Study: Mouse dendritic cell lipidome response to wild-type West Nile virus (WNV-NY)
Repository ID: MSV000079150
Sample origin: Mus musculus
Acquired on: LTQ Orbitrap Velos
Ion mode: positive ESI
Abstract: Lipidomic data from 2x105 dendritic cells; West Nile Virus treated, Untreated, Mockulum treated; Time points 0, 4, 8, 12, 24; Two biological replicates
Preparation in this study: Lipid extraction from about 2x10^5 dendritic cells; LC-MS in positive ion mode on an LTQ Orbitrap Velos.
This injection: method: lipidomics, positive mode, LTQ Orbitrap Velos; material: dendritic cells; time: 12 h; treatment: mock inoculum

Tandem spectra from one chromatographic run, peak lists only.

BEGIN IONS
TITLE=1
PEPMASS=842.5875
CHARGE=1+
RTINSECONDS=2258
311.279 10
329.213 12
407.423 16
435.199 14
447.159 17
461.438 19
479.342 13
488.572 28
542.457 19
551.224 16
556.441 9
560.284 14
571.439 19
589.346 12
591.567 9
625.430 17
661.299 12
668.563 28
685.663 9
686.481 10
740.561 11
756.458 18
757.718 23
768.099 13
775.203 45
779.419 19
780.478 12
784.503 12
786.454 10
792.618 16
807.795 27
813.349 11
815.078 10
824.424 100
825.898 21
826.516 16
END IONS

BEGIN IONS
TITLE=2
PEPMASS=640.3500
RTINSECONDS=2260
96.876 4
98.080 5
133.087 5
209.152 5
213.072 5
281.850 6
297.282 27
433.160 8
444.769 5
527.189 14
583.255 24
584.256 100
END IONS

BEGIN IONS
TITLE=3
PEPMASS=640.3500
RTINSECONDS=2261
224.171 2
257.251 3
283.254 3
297.321 3
315.249 4
316.137 1
356.243 2
358.297 3
359.152 2
388.301 2
428.314 1
433.183 4
434.223 10
455.367 2
465.416 2
497.268 2
527.324 4
528.359 3
532.405 2
552.590 2
555.302 2
556.362 3
577.383 3
582.288 6
583.269 37
584.236 100
585.253 12
585.966 2
587.400 1
604.436 2
605.504 3
609.194 2
622.710 31
623.407 67
624.072 2
631.044 2
END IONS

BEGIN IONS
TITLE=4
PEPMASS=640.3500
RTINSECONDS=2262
149.157 2
177.095 1
220.158 1
257.316 2
275.257 1
281.248 1
297.297 4
298.298 3
315.365 1
356.393 2
359.313 1
387.131 3
388.311 4
394.801 2
409.392 4
433.181 8
434.271 6
451.503 2
475.299 2
479.388 2
498.709 3
517.595 2
526.321 1
528.346 4
577.672 7
580.350 2
583.186 36
584.296 100
585.327 5
595.531 2
596.549 3
600.775 3
605.388 3
621.843 2
622.846 26
623.541 64
END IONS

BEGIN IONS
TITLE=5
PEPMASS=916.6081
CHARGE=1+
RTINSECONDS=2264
259.268 10
294.969 17
309.269 36
311.363 15
393.231 6
430.857 23
443.450 20
456.808 33
491.178 10
509.173 5
512.693 10
527.406 28
581.295 12
595.701 19
621.355 15
657.725 10
694.207 42
706.446 16
749.682 12
761.637 20
784.554 17
818.599 35
820.623 29
831.721 10
851.600 24
853.675 26
878.957 11
881.653 27
898.544 61
899.404 100
END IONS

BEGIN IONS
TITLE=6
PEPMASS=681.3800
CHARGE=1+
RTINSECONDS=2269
177.017 6
195.117 14
257.271 5
285.192 9
303.113 7
319.274 6
353.188 13
371.278 11
377.126 5
377.864 5
443.184 7
445.162 6
475.169 42
502.554 6
525.488 13
530.361 8
535.536 12
546.877 24
567.324 6
579.459 6
586.230 7
595.998 9
615.082 8
617.537 8
619.904 5
621.530 26
622.379 100
623.279 22
625.383 27
628.340 5
636.386 9
649.346 37
656.986 9
663.656 35
664.654 6
673.201 38
END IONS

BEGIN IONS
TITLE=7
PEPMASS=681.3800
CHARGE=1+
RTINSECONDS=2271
195.045 15
333.857 13
361.447 10
378.341 7
389.407 7
395.210 5
397.087 6
443.180 22
447.407 10
456.747 16
475.141 55
494.133 5
495.098 5
502.661 11
507.757 11
525.131 6
546.944 5
551.288 6
558.278 6
563.440 6
580.430 7
586.463 6
601.861 5
607.311 5
609.511 8
611.345 9
616.199 5
621.327 13
622.369 100
625.353 18
626.873 7
636.124 17
645.902 12
649.372 42
664.641 14
673.280 20
END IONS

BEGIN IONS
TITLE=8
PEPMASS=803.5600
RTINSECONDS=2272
182.198 2
183.233 2
203.085 17
204.135 4
219.102 100
220.071 82
221.152 15
252.165 2
369.099 3
439.322 3
474.471 2
503.568 2
508.254 2
522.431 2
524.396 6
560.797 2
561.409 7
597.107 5
612.570 3
618.196 8
624.689 3
672.719 3
677.368 3
716.517 3
719.106 5
725.822 2
730.499 15
740.482 4
742.961 6
743.706 5
746.328 2
747.477 4
772.996 7
773.704 3
785.473 30
786.473 44
END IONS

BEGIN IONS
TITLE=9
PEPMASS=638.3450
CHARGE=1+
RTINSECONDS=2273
147.118 1
165.033 1
337.026 3
338.028 3
353.191 3
354.195 4
393.090 10
394.093 6
470.120 3
525.183 8
526.188 30
581.246 13
582.251 100
END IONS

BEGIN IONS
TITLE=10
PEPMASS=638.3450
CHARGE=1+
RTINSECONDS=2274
525.297 2
526.181 3
581.302 17
582.273 100
583.260 3
621.337 27
END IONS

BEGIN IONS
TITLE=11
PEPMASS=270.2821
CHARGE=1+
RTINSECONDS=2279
88.071 2
116.123 2
151.109 1
157.102 2
158.126 100
158.820 3
166.188 2
169.186 2
198.221 3
211.243 3
213.271 2
214.245 6
216.149 4
220.218 3
224.199 5
226.184 1
227.137 2
228.216 8
238.299 1
251.091 2
252.316 17
253.199 18
254.259 2
END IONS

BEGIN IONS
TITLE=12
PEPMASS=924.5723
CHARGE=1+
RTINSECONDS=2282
280.202 40
465.309 53
550.377 15
558.401 56
579.514 59
628.517 40
643.250 31
650.427 23
685.901 30
687.192 32
698.468 17
705.468 69
783.469 71
796.119 73
879.343 100
906.152 90
906.845 17
907.667 50
END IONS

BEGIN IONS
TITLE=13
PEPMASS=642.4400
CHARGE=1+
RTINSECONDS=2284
203.110 5
204.125 2
219.118 100
220.099 62
220.892 2
235.124 1
340.986 1
375.234 5
424.309 1
452.148 2
566.398 1
579.496 2
586.344 3
596.490 1
599.403 1
624.732 10
625.548 15
END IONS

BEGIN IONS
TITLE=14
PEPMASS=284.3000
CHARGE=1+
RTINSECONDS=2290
81.053 1
102.060 5
111.027 3
112.112 2
114.098 2
122.163 2
128.127 3
130.141 1
135.078 2
136.083 1
137.145 2
144.172 2
149.105 3
150.155 5
155.149 2
158.199 4
164.188 6
165.194 3
166.195 2
168.191 2
171.975 2
177.168 3
178.224 2
182.194 1
185.171 2
200.189 2
210.223 2
214.213 3
225.264 2
226.133 2
228.249 4
247.219 10
249.268 43
266.249 34
267.267 100
268.111 2
END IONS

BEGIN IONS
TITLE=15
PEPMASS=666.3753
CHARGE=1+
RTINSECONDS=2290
213.166 1
215.145 3
223.054 3
243.176 1
271.208 7
279.117 8
335.180 11
433.158 5
453.127 7
509.190 39
565.253 16
621.316 100
END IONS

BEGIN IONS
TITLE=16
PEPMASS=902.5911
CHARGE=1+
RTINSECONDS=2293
221.111 7
265.074 11
301.363 6
309.752 5
311.295 99
312.097 13
353.166 11
411.280 10
443.108 10
451.419 5
481.377 12
504.707 9
523.776 8
529.593 7
567.974 11
588.721 5
603.675 72
605.422 9
617.375 6
620.742 9
621.469 15
624.638 9
631.961 10
633.535 5
644.046 7
768.388 16
779.643 5
822.556 7
841.513 14
843.672 5
846.562 8
867.424 48
875.551 6
884.688 35
885.814 100
886.913 8
END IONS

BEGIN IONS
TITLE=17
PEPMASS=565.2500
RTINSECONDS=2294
159.044 1
215.124 4
223.083 1
241.118 3
243.142 1
271.193 11
279.041 4
281.270 2
282.267 3
283.326 1
284.254 2
309.351 2
335.138 16
453.100 5
501.252 1
509.197 100
510.198 1
535.085 1
547.309 1
END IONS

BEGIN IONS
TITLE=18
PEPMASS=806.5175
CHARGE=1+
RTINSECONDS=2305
152.008 5
184.075 7
219.176 4
241.159 3
370.177 18
588.346 14
806.515 100
END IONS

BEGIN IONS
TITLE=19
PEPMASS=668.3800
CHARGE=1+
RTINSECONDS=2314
215.145 2
216.147 1
223.053 1
224.057 2
271.208 2
272.212 4
273.216 1
279.117 4
280.121 4
281.121 1
311.303 1
335.181 4
336.184 5
337.186 4
433.159 1
434.161 2
435.161 2
453.129 1
454.131 3
455.132 3
509.189 4
510.193 17
511.195 24
566.252 4
567.258 14
622.319 14
623.323 100
END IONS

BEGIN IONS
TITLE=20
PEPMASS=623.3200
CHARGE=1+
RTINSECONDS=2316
147.118 3
148.122 1
189.166 1
190.169 1
223.054 1
239.049 1
245.000 2
246.003 1
295.112 1
296.117 1
321.031 1
377.095 2
378.098 2
379.101 1
433.158 11
434.161 19
435.164 11
510.197 1
511.194 1
566.259 1
567.259 1
623.323 100
END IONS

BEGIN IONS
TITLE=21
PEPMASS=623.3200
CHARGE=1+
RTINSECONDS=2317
215.111 3
216.094 3
241.138 5
242.177 4
243.160 3
271.187 7
272.165 9
273.247 6
279.112 4
280.160 4
295.130 2
321.082 3
322.062 2
335.120 5
336.162 10
337.170 9
351.171 2
352.153 3
353.085 2
361.136 8
377.163 7
378.095 6
417.160 49
433.170 28
434.150 51
435.126 18
453.163 3
454.162 5
455.246 4
509.214 5
510.222 26
511.219 34
565.405 6
566.348 38
567.280 100
568.104 2
END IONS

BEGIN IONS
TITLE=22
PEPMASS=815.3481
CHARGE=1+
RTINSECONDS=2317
116.969 28
119.920 2
133.088 3
147.084 2
164.849 2
184.075 17
195.038 100
210.082 2
241.198 2
269.728 2
295.729 2
311.297 5
320.830 2
422.739 2
500.762 2
628.304 2
631.421 2
END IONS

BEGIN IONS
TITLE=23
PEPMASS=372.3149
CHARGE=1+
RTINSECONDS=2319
105.018 3
106.088 4
116.107 3
116.969 44
117.973 12
118.985 4
192.898 6
195.038 100
196.041 94
197.043 4
253.958 3
268.953 9
269.955 9
283.265 11
296.172 3
312.005 5
330.016 5
340.655 3
END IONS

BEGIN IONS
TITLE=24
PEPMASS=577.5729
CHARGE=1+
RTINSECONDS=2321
173.091 5
265.282 14
269.223 5
282.253 82
294.298 14
296.223 100
297.203 11
311.224 7
322.340 5
357.081 6
370.349 7
383.419 8
385.452 11
403.457 9
407.141 6
433.396 13
434.076 5
440.144 5
443.462 5
448.090 8
467.344 5
477.369 9
503.747 9
514.392 6
517.392 9
519.266 7
521.234 13
522.289 5
524.939 6
533.404 5
541.454 6
542.588 10
559.398 43
560.478 25
562.802 6
568.941 22
END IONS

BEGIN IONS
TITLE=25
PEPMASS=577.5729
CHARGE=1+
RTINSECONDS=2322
198.194 5
217.094 5
265.274 12
282.257 100
282.910 10
294.265 12
296.259 91
311.313 29
327.215 7
340.324 8
365.298 6
383.248 5
385.305 4
386.437 4
395.838 4
433.400 28
446.953 11
459.817 10
487.799 14
495.476 4
505.538 9
506.371 4
514.218 4
517.218 22
519.048 5
521.389 10
522.341 9
523.686 5
541.018 6
542.385 4
545.534 6
549.527 5
559.556 33
560.597 27
561.362 21
568.983 8
END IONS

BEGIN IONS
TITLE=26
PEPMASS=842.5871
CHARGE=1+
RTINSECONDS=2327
209.182 38
290.971 37
291.740 42
310.327 33
406.740 40
427.369 28
473.509 38
505.735 33
534.826 52
540.176 36
547.363 29
563.433 50
574.435 29
586.864 30
599.667 28
625.186 44
649.494 30
654.369 29
675.547 47
680.883 37
711.125 34
722.469 28
733.815 47
738.015 56
758.159 77
772.300 31
775.486 77
779.507 100
782.290 74
784.829 47
795.703 39
812.642 28
817.589 37
820.984 47
824.422 33
825.392 38
END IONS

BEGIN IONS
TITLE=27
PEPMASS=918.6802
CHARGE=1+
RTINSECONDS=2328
309.317 2
311.280 77
311.960 5
353.383 2
355.390 5
397.292 1
399.353 1
441.347 1
443.348 7
487.384 1
591.486 3
637.367 4
813.633 2
857.612 2
900.966 11
901.729 100
END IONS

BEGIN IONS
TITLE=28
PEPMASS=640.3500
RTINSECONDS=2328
177.135 6
220.238 6
266.127 6
288.834 6
289.011 6
355.201 7
368.655 6
507.507 6
520.532 6
527.189 10
528.191 14
560.904 5
567.237 5
583.246 30
584.252 100
END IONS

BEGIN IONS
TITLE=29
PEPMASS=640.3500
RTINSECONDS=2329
257.257 2
315.301 2
326.152 2
332.179 2
353.217 3
354.236 4
355.818 3
359.284 7
373.342 3
383.186 2
387.137 2
398.186 2
433.284 6
434.222 4
440.406 2
481.435 2
507.732 2
527.219 4
528.226 11
539.440 4
550.040 2
555.159 4
556.139 2
558.331 2
563.615 4
577.504 9
582.373 4
583.348 43
584.281 100
585.304 5
595.120 3
605.568 2
622.442 21
623.399 75
624.006 3
624.613 5
END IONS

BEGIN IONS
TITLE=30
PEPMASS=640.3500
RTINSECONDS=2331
291.348 1
297.178 2
314.777 1
324.324 2
345.217 1
353.260 4
354.232 3
355.321 3
356.245 3
358.300 2
359.388 7
376.695 1
388.311 2
389.354 1
415.382 2
420.796 1
422.047 1
433.240 4
434.145 3
463.448 2
527.355 4
528.279 7
548.541 2
566.299 1
573.865 1
577.515 6
582.453 7
583.343 42
584.341 100
585.447 5
605.509 1
621.413 1
622.512 5
623.453 69
625.890 1
630.482 2
END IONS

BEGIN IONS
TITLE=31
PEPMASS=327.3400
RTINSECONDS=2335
81.100 17
95.051 18
97.098 23
111.111 8
121.157 5
133.082 3
135.098 2
137.118 14
159.021 3
163.091 2
165.126 5
167.181 2
175.029 10
176.999 2
179.104 5
184.173 4
185.124 2
187.137 3
193.142 2
195.088 2
203.251 2
215.198 3
225.195 1
235.227 11
245.301 2
250.955 90
251.955 2
253.229 42
254.252 2
267.108 5
271.261 100
277.252 5
285.301 4
292.221 3
309.249 37
310.308 8
END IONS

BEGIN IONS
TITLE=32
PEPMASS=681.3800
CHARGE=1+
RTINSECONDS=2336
181.174 2
195.061 15
295.722 4
311.272 2
329.116 9
343.241 2
349.186 3
398.296 4
403.692 13
405.411 2
411.124 4
433.366 6
481.358 2
510.341 2
519.326 3
565.497 5
566.283 3
567.494 4
579.497 4
580.274 3
590.120 6
596.429 5
622.182 100
623.319 3
625.541 8
628.607 3
636.361 14
637.482 4
639.447 4
645.645 3
646.282 2
649.518 5
654.615 4
663.548 23
664.631 2
666.280 3
END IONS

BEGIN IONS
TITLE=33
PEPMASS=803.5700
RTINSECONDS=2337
203.114 3
204.129 9
219.142 100
220.102 80
221.114 22
483.449 3
490.289 3
522.149 4
561.491 7
562.207 4
563.666 3
573.743 4
626.374 4
644.081 4
662.891 4
673.999 5
705.576 4
712.628 5
713.484 4
715.062 3
719.288 4
728.577 3
730.379 13
731.137 3
737.469 5
744.741 4
745.828 3
753.996 4
767.695 9
768.396 15
769.879 4
784.062 4
785.841 34
786.620 53
789.429 4
793.903 4
END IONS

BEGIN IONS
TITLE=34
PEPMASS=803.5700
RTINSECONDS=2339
203.069 9
219.127 100
220.108 91
221.158 13
290.728 4
316.209 4
385.414 3
445.849 3
505.159 3
560.501 5
561.230 4
562.297 4
562.978 3
617.523 5
619.355 3
655.306 4
668.562 5
672.214 3
674.409 3
712.512 3
716.647 4
717.712 3
718.391 5
730.189 12
740.403 3
744.895 4
745.566 8
767.292 4
768.416 6
783.450 4
785.461 25
786.560 93
787.401 3
791.661 3
794.997 3
803.558 9
END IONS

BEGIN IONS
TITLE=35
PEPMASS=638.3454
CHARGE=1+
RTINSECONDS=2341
104.119 1
109.031 1
132.987 1
147.118 2
165.033 9
215.151 1
229.100 2
239.086 1
241.064 5
242.068 2
294.716 1
297.128 7
298.130 5
320.095 1
338.027 1
338.905 1
353.191 52
354.194 51
393.091 6
394.094 5
425.387 1
503.987 2
509.169 2
518.246 1
525.167 2
525.232 6
526.177 12
526.239 10
581.213 4
581.293 18
582.229 41
582.304 58
638.354 100
END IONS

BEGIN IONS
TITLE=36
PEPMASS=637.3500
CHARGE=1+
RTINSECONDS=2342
147.118 1
165.033 11
189.166 1
229.102 2
239.085 2
241.064 7
297.128 10
337.027 4
353.191 90
393.090 11
469.119 2
525.174 19
525.237 15
581.017 1
581.101 1
581.227 48
581.300 66
581.443 1
581.484 1
581.564 1
637.350 100
END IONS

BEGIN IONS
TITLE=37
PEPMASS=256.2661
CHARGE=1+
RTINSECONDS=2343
88.005 33
102.102 45
103.086 9
112.052 9
123.041 9
129.172 6
140.044 23
142.018 7
158.034 7
177.110 6
180.146 17
181.160 4
184.863 19
186.160 5
195.206 5
198.113 6
200.074 9
210.149 13
212.109 9
214.085 20
219.124 9
221.218 13
224.284 16
228.217 51
238.227 100
239.208 10
END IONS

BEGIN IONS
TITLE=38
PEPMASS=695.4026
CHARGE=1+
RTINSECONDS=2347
166.218 2
168.851 2
353.190 13
525.220 3
538.292 2
561.180 1
573.716 2
581.283 25
602.842 1
637.347 100
657.714 2
END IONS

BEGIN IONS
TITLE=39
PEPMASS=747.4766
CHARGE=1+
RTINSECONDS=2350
184.070 24
199.118 19
221.247 13
273.722 19
296.091 21
333.782 14
355.041 12
355.901 18
378.110 25
385.406 13
397.024 15
412.672 21
444.520 15
505.213 22
531.548 17
537.445 17
557.480 15
561.426 21
576.191 30
578.490 12
595.631 12
604.101 12
606.670 54
613.016 100
616.896 15
618.279 22
637.291 13
662.470 19
682.216 15
685.038 14
687.449 12
691.498 17
729.407 30
730.480 80
734.251 14
739.147 62
END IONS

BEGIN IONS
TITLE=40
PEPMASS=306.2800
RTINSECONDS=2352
137.074 8
155.152 7
163.111 11
218.081 17
222.128 11
224.072 6
238.292 5
243.044 5
246.254 12
260.209 14
262.204 3
265.037 4
268.265 7
270.209 4
272.177 14
287.179 9
288.287 100
289.187 39
297.265 19
298.177 20
END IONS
